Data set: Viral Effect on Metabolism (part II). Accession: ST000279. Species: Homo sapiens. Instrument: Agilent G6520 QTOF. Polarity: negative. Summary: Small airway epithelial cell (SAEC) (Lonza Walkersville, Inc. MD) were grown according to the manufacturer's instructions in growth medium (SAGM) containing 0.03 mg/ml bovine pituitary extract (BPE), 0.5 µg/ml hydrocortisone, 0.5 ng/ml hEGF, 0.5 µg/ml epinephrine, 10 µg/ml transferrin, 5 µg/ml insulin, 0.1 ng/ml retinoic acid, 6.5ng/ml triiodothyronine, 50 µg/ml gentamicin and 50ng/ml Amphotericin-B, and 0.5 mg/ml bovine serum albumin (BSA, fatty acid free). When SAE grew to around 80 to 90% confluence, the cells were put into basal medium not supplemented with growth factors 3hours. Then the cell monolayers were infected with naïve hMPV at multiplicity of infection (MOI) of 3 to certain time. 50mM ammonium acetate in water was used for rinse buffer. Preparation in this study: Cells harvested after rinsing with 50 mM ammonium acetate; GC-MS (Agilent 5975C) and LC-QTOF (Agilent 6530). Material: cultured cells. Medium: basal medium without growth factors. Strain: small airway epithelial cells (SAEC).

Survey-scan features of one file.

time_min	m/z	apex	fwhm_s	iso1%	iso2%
1.18	249.028	8.1e3	42	13	-
1.70	844.599	7.9e3	7	52	-
1.72	778.563	5.1e3	7	-	-
1.72	788.542	4.3e3	7	-	-
1.73	607.383	1.4e4	8	34	-
1.73	448.264	6.3e3	9	-	-
1.73	755.458	6.1e3	7	48	-
1.75	432.264	6.5e3	9	-	-
1.75	414.253	5.9e3	8	31	-
1.77	461.287	5.7e3	8	-	-
1.77	202.055	5.4e3	9	-	-
1.77	591.337	4.4e3	17	-	-
1.78	247.049	1.4e4	8	13	-
1.78	253.021	8.6e3	9	20	-
1.78	475.301	5.0e3	11	-	-
1.80	416.269	1.5e4	11	32	-
1.80	582.368	5.2e3	18	-	-
1.80	489.293	5.1e3	14	-	-
1.80	609.353	4.4e3	14	50	32
1.82	459.310	7.5e3	16	-	-
1.82	249.033	6.4e3	8	-	-
1.82	447.277	5.9e3	20	-	-
1.82	487.285	5.7e3	12	-	-
1.82	473.282	5.0e3	15	-	-
1.82	470.255	4.8e3	10	-	-
1.83	275.220	7.7e3	12	24	-
1.83	122.968	4.6e3	13	-	-
1.85	846.596	8.0e3	15	49	-
1.85	734.536	4.4e3	11	68	103
1.87	792.544	1.3e4	14	44	26
1.87	820.572	1.1e4	14	46	18
1.87	572.478	7.7e3	7	41	-
1.87	763.567	7.2e3	19	-	-
1.87	449.290	5.0e3	14	-	-
1.88	574.490	8.3e3	7	36	32
1.88	390.253	5.3e3	18	-	-
1.90	581.367	1.2e4	19	-	-
1.92	433.295	2.4e4	18	31	-
1.92	407.279	1.1e4	17	31	-
1.92	385.072	7.4e3	22	14	-
1.95	845.605	4.5e3	13	-	-
1.97	536.503	2.0e4	17	40	-
1.97	538.518	1.7e4	16	40	9
1.97	818.575	1.7e4	15	47	-
1.97	790.552	1.4e4	14	45	-
1.97	239.061	1.2e4	10	-	-
1.97	844.604	9.6e3	16	50	-
1.97	646.612	6.9e3	18	-	-
1.97	648.626	5.5e3	19	-	-
1.97	788.542	5.2e3	16	50	-
1.97	762.547	5.1e3	12	-	-
1.98	363.090	5.4e4	24	14	5
1.98	816.572	1.3e4	16	49	-
1.98	165.040	1.2e4	8	19	10
1.98	313.078	9.4e3	9	32	21
1.98	423.110	8.8e3	22	20	-
1.98	223.028	8.2e3	10	21	17
1.98	761.575	6.2e3	20	-	-
1.98	776.575	5.5e3	15	55	-
1.98	804.597	4.8e3	16	-	-
2.00	253.217	1.0e4	30	22	-
2.00	598.538	5.3e3	17	53	-
2.00	510.487	4.7e3	16	42	-
2.02	281.248	1.6e4	19	-	-
2.02	239.238	6.8e3	15	25	-
2.02	596.524	6.4e3	16	46	-
2.03	341.108	9.7e5	28	13	3
2.03	401.129	6.5e4	20	-	-
2.03	336.326	1.8e4	12	26	5
2.03	721.179	1.1e4	18	-	-
2.03	315.289	9.2e3	13	24	-
2.03	503.160	8.8e3	18	28	-
2.05	683.224	2.7e5	25	26	8
2.05	705.206	6.2e4	18	28	9
2.07	59.014	2.0e4	23	-	-
2.07	1069.304	6.3e3	15	41	21
2.08	402.132	1.1e4	20	27	-
2.10	219.175	2.8e4	15	18	-
2.10	445.185	1.6e4	20	-	-
2.10	727.187	7.2e3	20	29	12
2.12	473.218	6.6e3	19	28	-
2.12	741.183	6.0e3	26	33	89
2.13	205.159	5.6e3	17	20	-
2.15	446.190	4.3e3	20	-	-
2.17	367.105	9.2e3	21	16	9
2.18	529.157	5.2e3	21	25	-
2.23	404.103	9.4e3	14	17	-
2.27	377.084	1.8e5	10	14	36
2.27	521.170	5.3e3	23	28	-
2.27	399.081	4.4e3	6	-	-
2.27	607.262	4.4e3	10	34	-
2.28	172.957	2.0e4	10	11	10
2.28	221.027	1.9e4	10	14	-
2.28	237.091	1.4e4	10	12	-
2.28	217.030	9.5e3	11	-	-
2.28	325.184	5.7e3	11	-	-
2.30	265.147	5.1e4	10	15	7
2.30	293.178	1.7e4	10	20	8
2.30	154.947	1.5e4	10	9	9
2.30	579.205	1.5e4	9	25	13
2.30	311.168	6.4e3	11	-	-
2.30	207.012	5.4e3	10	-	-
2.30	247.047	5.1e3	10	-	-
2.30	249.049	4.3e3	10	-	-
2.32	235.043	1.1e4	11	-	-
2.33	215.033	2.7e4	10	8	-
2.33	285.046	4.6e3	11	-	-
2.33	136.937	4.4e3	10	-	-
2.35	119.036	1.1e5	26	7	4
2.35	996.011	1.7e4	17	25	5
2.35	116.928	4.9e3	10	-	-
2.37	982.991	8.0e4	14	22	4
2.37	966.997	6.0e4	14	20	4
2.37	966.000	4.8e4	14	-	-
2.37	940.000	1.7e4	11	20	5
2.37	955.972	1.1e4	14	23	37
2.37	125.008	1.0e4	11	-	-
2.38	820.572	3.7e4	4	47	19
2.38	792.543	3.3e4	4	45	37
2.38	846.593	2.7e4	3	46	30
2.38	806.590	1.4e4	4	50	-
2.38	765.566	1.1e4	5	-	-
2.38	780.572	9.0e3	4	-	-
2.38	698.552	7.1e3	5	-	-
2.38	700.561	6.0e3	3	-	-
2.38	699.526	5.5e3	5	-	-
2.38	832.603	5.1e3	4	-	-
2.38	830.593	5.1e3	6	-	-
2.38	616.469	4.5e3	6	41	-
2.40	235.181	1.9e4	5	-	-
2.40	790.553	1.8e4	5	50	-
2.40	816.572	1.5e4	5	45	-
2.40	844.603	1.3e4	5	-	-
2.40	764.554	1.0e4	8	-	-
2.40	776.566	7.4e3	8	-	-
2.40	788.546	5.1e3	5	65	-
2.42	233.154	1.9e4	4	20	-
2.42	761.578	1.5e4	6	-	-
2.42	762.571	9.5e3	7	-	-
2.47	1033.988	2.0e4	23	23	-
2.47	1040.038	1.8e4	4	26	6
2.47	1176.235	1.1e4	4	40	-
2.47	134.047	6.7e3	9	12	-
2.47	1094.674	4.8e3	6	60	33
2.48	752.558	1.6e4	11	49	-
2.48	750.542	1.5e4	9	46	-
2.48	748.527	9.1e3	9	46	-
2.48	768.552	7.5e3	10	46	-
2.48	766.540	7.1e3	11	50	-
2.48	253.074	6.4e3	115	-	-
2.48	1085.658	4.7e3	17	-	-
2.50	363.090	4.2e4	68	-	-
2.50	1066.643	5.6e3	14	61	-
2.52	742.537	4.0e4	11	45	-
2.52	724.526	2.4e4	10	44	-
2.52	726.541	2.3e4	12	47	-
2.52	722.512	1.1e4	10	47	-
2.52	728.555	1.0e4	14	40	14
2.52	727.188	5.6e3	60	-	-
2.53	740.521	1.2e4	10	41	-
2.55	714.507	3.3e4	9	46	-
2.55	716.521	2.2e4	12	42	13
2.55	696.496	5.9e3	10	44	-
2.55	399.068	4.9e3	12	-	-
2.57	700.527	5.7e4	11	43	14
2.57	698.511	2.1e4	10	48	-
2.57	688.490	1.2e4	10	44	16
2.57	712.493	4.3e3	10	51	-
2.58	672.495	2.3e4	10	43	18
2.58	686.477	7.7e3	10	42	-
2.58	1056.623	7.1e3	13	65	-
2.60	1040.628	5.5e3	13	63	-
2.62	1014.613	8.1e3	9	54	27
2.62	1084.654	8.1e3	16	-	-
2.62	1058.638	5.2e3	15	54	-
2.63	1042.644	1.6e4	13	60	22
2.63	1068.659	5.8e3	17	61	-
2.65	423.110	8.1e3	63	-	-
2.65	794.948	4.3e3	8	19	-
2.67	721.179	8.5e3	63	-	-
2.68	705.205	3.1e4	63	-	-
2.68	209.069	5.2e3	59	-	-
2.73	402.132	9.9e3	68	-	-
2.75	388.153	4.6e3	7	32	-
2.78	506.287	7.9e3	8	28	-
2.82	797.532	2.6e4	9	48	-
2.82	795.516	1.2e4	9	51	-
2.82	489.276	4.4e3	9	33	-
2.83	799.546	3.0e4	9	47	-
2.85	773.532	1.0e5	9	44	18
2.85	771.516	4.7e4	8	43	-
2.85	769.501	1.1e4	9	51	-
2.85	1115.649	5.8e3	9	58	-
2.88	745.501	4.1e4	9	45	-
2.88	747.516	2.8e4	17	40	15
2.88	743.489	1.1e4	10	-	-
2.90	409.262	8.3e3	8	23	-
2.90	453.287	5.4e3	8	27	-
2.92	719.484	1.0e4	13	36	29
2.92	365.238	9.0e3	8	22	-
2.92	717.472	5.0e3	17	49	-
2.93	464.312	6.4e3	12	-	-
2.95	776.550	7.0e3	16	32	-
2.95	763.341	4.6e3	9	35	-
2.97	421.225	2.5e4	9	24	12
2.97	425.257	1.7e4	9	26	10
2.97	469.282	1.0e4	9	26	12
2.97	513.308	5.1e3	9	33	-
2.98	381.230	2.7e4	8	24	7
2.98	321.210	1.4e4	8	20	-
2.98	480.306	6.2e3	12	35	-
2.98	723.345	4.5e3	8	36	18
3.00	337.206	3.0e4	8	19	-
3.00	285.100	2.0e4	275	-	-
3.00	478.291	1.4e4	14	-	-
3.00	462.298	5.6e3	12	40	-
3.02	465.303	4.7e4	9	30	11
3.02	436.282	1.4e4	12	29	10
3.02	307.194	8.5e3	8	19	-
3.02	807.420	6.6e3	8	53	24
3.02	679.320	5.5e3	8	32	18
3.02	778.398	4.7e3	12	42	20
3.07	397.226	1.1e4	9	24	14
3.07	635.295	1.1e4	9	30	11
3.07	441.251	4.9e3	9	25	-
3.08	293.179	5.6e4	9	17	7
3.08	353.200	1.9e4	9	21	8
3.10	299.132	1.9e4	8	20	9
3.10	651.290	4.9e3	9	34	-
3.12	309.174	3.0e4	9	16	-
3.12	349.205	5.2e3	10	22	-
3.12	450.262	4.3e3	14	31	-
3.13	279.163	1.1e4	9	17	9
3.15	479.284	4.5e3	7	-	-
3.17	339.199	8.9e3	10	22	-
3.18	248.973	1.8e4	59	5	-
3.20	265.148	6.5e4	10	15	6
3.20	607.263	1.2e4	10	30	13
3.20	393.373	5.7e3	9	32	-
3.20	230.987	5.3e3	49	-	-
3.23	367.357	1.2e4	10	26	-
3.23	400.200	5.7e3	9	-	-
3.25	325.183	1.9e4	10	25	6
3.25	303.199	7.2e3	11	22	-
3.30	365.341	1.2e4	11	31	-
3.33	311.167	1.5e4	11	20	9
3.35	339.326	4.6e3	12	28	-
3.38	367.105	5.5e4	42	15	5
3.38	494.183	4.7e3	19	30	-
3.40	472.202	2.2e4	46	22	7
3.40	366.108	1.4e4	30	-	-
3.42	275.168	7.1e3	12	15	-
3.43	130.087	2.0e5	44	7	1
3.43	310.147	1.6e4	39	-	-
3.43	399.110	1.4e4	51	-	-
3.43	337.310	7.3e3	11	24	-
3.45	134.047	3.6e5	32	-	-
3.45	529.157	1.5e4	66	25	-
3.47	223.100	5.2e3	12	-	-
3.48	311.294	5.8e3	12	22	-
3.50	913.579	4.8e3	14	50	-
3.52	135.049	2.5e4	32	5	-
3.53	210.080	4.5e3	12	-	-
3.55	887.564	1.6e5	14	49	-
3.55	209.084	2.5e4	12	-	-
3.55	873.577	7.4e3	15	47	43
3.57	885.549	7.5e4	13	51	-
3.57	883.532	1.2e4	14	57	-
3.57	217.030	6.7e3	82	-	-
3.57	309.279	6.2e3	12	27	-
3.57	299.257	4.8e3	14	-	-
3.57	871.564	4.5e3	15	54	-
3.60	249.022	5.0e3	13	-	-
3.62	845.552	8.8e3	14	49	105
3.62	379.250	6.6e3	14	22	13
3.62	71.015	4.6e3	54	-	-
3.63	283.264	6.6e5	12	18	2
3.63	861.549	1.8e5	14	47	-
3.63	863.562	7.5e4	15	41	12
3.63	859.533	6.8e4	15	51	-
3.63	198.075	7.8e3	75	-	-
3.63	509.348	6.9e3	14	38	-
3.65	857.517	1.2e4	15	50	-
3.65	463.325	6.7e3	13	29	-
3.67	215.033	2.0e4	80	-	-
3.67	180.060	6.2e3	30	-	-
3.67	328.227	4.9e3	9	29	-
3.68	113.024	1.2e4	92	-	-
3.68	161.045	9.1e3	31	10	-
3.68	143.035	5.6e3	33	-	-
3.72	296.135	1.4e5	25	15	-
3.72	835.533	1.2e5	15	44	14
3.72	179.056	8.1e4	30	-	-
3.72	281.248	5.6e4	14	21	-
3.72	89.025	2.4e4	39	5	-
3.72	336.250	9.7e3	50	-	-
3.72	821.547	8.9e3	16	48	20
3.72	101.025	5.2e3	43	-	-
3.73	833.518	1.2e5	14	47	-
3.73	831.502	1.4e4	14	46	-
3.73	386.272	1.1e4	15	27	12
3.73	819.534	6.4e3	15	46	-
3.75	271.228	9.2e3	13	22	-
3.75	269.247	8.5e3	16	22	-
3.75	166.051	6.1e3	10	-	-
3.77	279.231	7.2e3	13	28	-
3.78	807.502	4.6e4	14	44	20
3.78	805.486	1.3e4	15	51	-
3.78	384.257	9.1e3	14	29	-
3.78	793.520	5.3e3	14	48	-
3.82	269.148	5.4e3	39	-	-
3.83	255.233	4.7e5	13	17	2
3.83	481.318	6.9e3	13	31	-
3.83	351.222	4.9e3	14	26	-
3.88	253.217	1.6e4	16	18	-
3.88	297.243	1.4e4	23	23	-
3.90	358.241	2.4e4	15	26	7
3.90	700.358	6.8e3	15	37	16
3.93	509.289	5.9e3	17	40	16
3.95	241.217	1.2e4	17	-	-
4.00	310.134	7.6e3	31	-	-
4.03	271.104	1.3e4	58	15	-
4.05	227.201	2.9e4	17	14	-
4.07	269.215	6.9e3	13	23	-
4.10	118.077	1.3e4	59	-	-
4.10	256.136	5.7e3	57	-	-
4.12	342.150	6.4e4	38	-	-
4.15	255.133	4.1e4	55	-	-
4.15	156.064	8.0e3	68	-	-
4.17	234.042	4.3e3	43	-	-
4.18	328.143	5.0e4	54	19	7
4.20	116.072	2.2e6	58	6	-
4.22	613.221	4.3e3	55	28	-
4.25	480.168	3.2e4	64	22	6
4.27	458.187	4.6e5	49	19	4
4.27	193.054	1.4e4	267	-	-
4.27	380.085	9.8e3	69	-	-
4.27	496.143	7.5e3	68	-	-
4.28	299.258	6.9e3	19	-	-
4.30	377.085	1.9e5	67	-	-
4.32	838.259	5.4e3	41	36	22
4.33	597.247	1.2e4	55	31	-
4.33	199.170	1.0e4	22	14	-
4.33	823.288	5.8e3	42	35	-
4.35	379.081	6.9e4	69	-	-
4.37	378.088	2.7e4	68	-	-
4.40	209.069	6.2e3	195	-	-
4.42	822.285	1.6e4	43	-	-
4.43	208.071	1.4e4	276	-	-
4.45	343.116	2.9e4	47	-	-
4.48	207.069	1.0e5	276	-	-
4.48	686.233	4.8e3	35	22	-
4.48	185.154	4.3e3	22	-	-
4.50	342.115	1.3e5	35	-	-
4.52	683.224	3.1e5	37	-	-
4.55	456.171	1.3e4	43	24	-
4.55	1069.304	4.4e3	30	-	-
4.57	684.227	8.2e4	39	29	-
4.57	743.173	4.7e3	45	31	17
4.58	401.129	7.7e4	28	17	-
4.58	705.206	4.5e4	38	29	-
4.58	721.180	1.1e4	38	32	17
4.58	171.139	1.0e4	30	13	-
4.63	741.182	6.1e3	45	-	-
4.65	506.186	1.3e4	15	25	8
4.65	399.070	4.7e3	44	-	-
4.67	423.109	6.8e3	22	-	-
4.68	165.075	4.9e3	34	-	-
4.70	404.103	4.6e4	55	-	-
4.70	253.122	8.7e3	24	-	-
4.70	1153.718	4.4e3	34	-	-
4.72	114.056	3.6e4	65	-	-
4.72	490.159	1.4e4	13	21	16
4.72	225.079	4.7e3	27	-	-
4.73	164.072	3.8e4	34	-	-
4.75	157.123	2.9e4	34	11	-
4.75	545.197	2.4e4	16	29	8
4.77	405.107	7.0e3	58	32	-
4.77	1152.709	4.3e3	33	-	-
4.80	567.178	5.0e3	17	31	-
4.82	1151.705	6.4e3	33	-	-
4.83	148.044	2.0e4	40	10	-
4.93	204.085	1.6e4	31	-	-
4.97	415.153	5.7e3	28	29	-
4.98	203.083	1.1e5	31	-	-
4.98	129.056	3.6e4	52	-	-
4.98	138.020	4.6e3	16	-	-
5.00	225.070	1.0e4	33	-	-
5.00	143.107	4.8e3	66	-	-
5.02	599.319	5.1e3	38	38	-
5.28	840.574	8.2e3	19	49	-
5.32	842.588	7.7e3	20	50	-
5.32	838.557	5.6e3	20	51	-
5.33	285.046	5.4e3	186	-	-
5.33	225.079	5.0e3	101	-	-
5.42	812.542	2.2e4	24	49	-
5.45	814.557	1.6e4	24	50	-
5.45	247.047	1.6e4	115	-	-
5.47	115.041	6.4e3	64	-	-
5.50	810.526	1.2e4	29	48	-
